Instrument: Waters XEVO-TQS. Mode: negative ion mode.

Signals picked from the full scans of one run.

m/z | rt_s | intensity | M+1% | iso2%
128.740 | 308 | 1.5e6 | - | -
138.316 | 308 | 1.4e6 | - | -
99.079 | 308 | 7.6e5 | - | -
97.151 | 308 | 4.3e5 | - | -
296.594 | 308 | 3.5e5 | - | -
132.930 | 310 | 2.0e6 | - | -
178.484 | 310 | 1.5e6 | - | -
136.787 | 310 | 1.5e6 | - | -
134.393 | 310 | 1.4e6 | - | -
138.183 | 310 | 1.2e6 | - | -
97.018 | 310 | 6.7e5 | - | -
151.085 | 310 | 4.3e5 | - | -
422.020 | 312 | 1.7e6 | - | -
137.651 | 312 | 1.5e6 | - | -
134.260 | 312 | 1.4e6 | - | -
423.217 | 312 | 1.2e6 | - | -
98.680 | 312 | 8.3e5 | - | -
422.419 | 314 | 2.3e6 | - | -
137.917 | 314 | 1.8e6 | - | -
422.286 | 314 | 1.7e6 | - | -
128.607 | 314 | 1.6e6 | - | -
132.398 | 314 | 1.2e6 | - | -
96.619 | 314 | 7.2e5 | - | -
150.753 | 314 | 7.0e5 | - | -
137.053 | 314 | 6.8e5 | - | -
132.664 | 316 | 2.0e6 | - | -
178.950 | 316 | 1.5e6 | - | -
450.749 | 316 | 1.1e6 | - | -
423.350 | 316 | 1.1e6 | - | -
179.149 | 316 | 1.0e6 | - | -
266.867 | 316 | 9.5e5 | - | -
112.912 | 316 | 7.8e5 | - | -
393.889 | 316 | 6.6e5 | - | -
155.674 | 316 | 6.0e5 | - | -
99.146 | 316 | 4.6e5 | - | -
194.844 | 316 | 4.0e5 | - | -
135.058 | 318 | 1.7e6 | - | -
134.526 | 318 | 1.5e6 | - | -
422.352 | 318 | 1.3e6 | - | -
98.813 | 318 | 9.9e5 | - | -
98.414 | 318 | 7.4e5 | - | -
190.788 | 318 | 5.2e5 | - | -
421.687 | 320 | 1.9e6 | - | -
138.117 | 320 | 1.4e6 | - | -
262.545 | 320 | 7.5e5 | - | -
451.215 | 320 | 7.1e5 | - | -
135.124 | 322 | 1.4e6 | - | -
174.827 | 322 | 1.1e6 | - | -
190.588 | 322 | 1.1e6 | - | -
151.019 | 322 | 5.7e5 | - | -
136.986 | 322 | 5.6e5 | - | -
99.013 | 322 | 3.8e5 | - | -
134.858 | 324 | 2.0e6 | - | -
136.521 | 324 | 1.4e6 | - | -
137.784 | 324 | 9.7e5 | - | -
98.946 | 324 | 9.1e5 | - | -
98.747 | 324 | 7.8e5 | - | -
150.819 | 324 | 5.9e5 | - | -
136.720 | 326 | 1.7e6 | - | -
137.851 | 326 | 1.4e6 | - | -
129.139 | 326 | 1.4e6 | - | -
128.673 | 326 | 1.3e6 | - | -
138.250 | 326 | 8.3e5 | - | -
150.952 | 326 | 7.2e5 | - | -
155.740 | 326 | 6.0e5 | - | -
134.659 | 328 | 2.3e6 | - | -
132.797 | 328 | 2.3e6 | - | -
450.417 | 328 | 1.3e6 | - | -
178.883 | 328 | 8.9e5 | - | -
132.863 | 330 | 1.7e6 | - | -
178.617 | 330 | 1.5e6 | - | -
174.960 | 330 | 1.1e6 | - | -
182.475 | 330 | 5.7e5 | - | -
112.580 | 330 | 4.9e5 | - | -
132.331 | 332 | 1.8e6 | - | -
137.452 | 332 | 1.5e6 | - | -
449.685 | 332 | 1.5e6 | - | -
175.093 | 332 | 1.0e6 | - | -
172.832 | 332 | 3.8e5 | - | -
211.138 | 332 | 3.1e5 | - | -
422.485 | 334 | 1.8e6 | - | -
151.085 | 334 | 1.1e6 | - | -
132.265 | 334 | 1.1e6 | - | -
96.818 | 334 | 8.4e5 | - | -
98.547 | 334 | 6.9e5 | - | -
182.608 | 334 | 5.1e5 | - | -
136.654 | 336 | 1.4e6 | - | -
137.917 | 336 | 1.3e6 | - | -
175.159 | 336 | 1.1e6 | - | -
134.326 | 338 | 1.4e6 | - | -
128.607 | 338 | 1.3e6 | - | -
449.885 | 338 | 1.2e6 | - | -
450.550 | 338 | 5.0e5 | - | -
423.084 | 338 | 4.9e5 | - | -
423.150 | 338 | 4.7e5 | - | -
133.129 | 340 | 1.2e6 | - | -
175.026 | 340 | 1.0e6 | - | -
174.361 | 340 | 9.1e5 | - | -
172.898 | 340 | 8.9e5 | - | -
178.484 | 340 | 8.8e5 | - | -
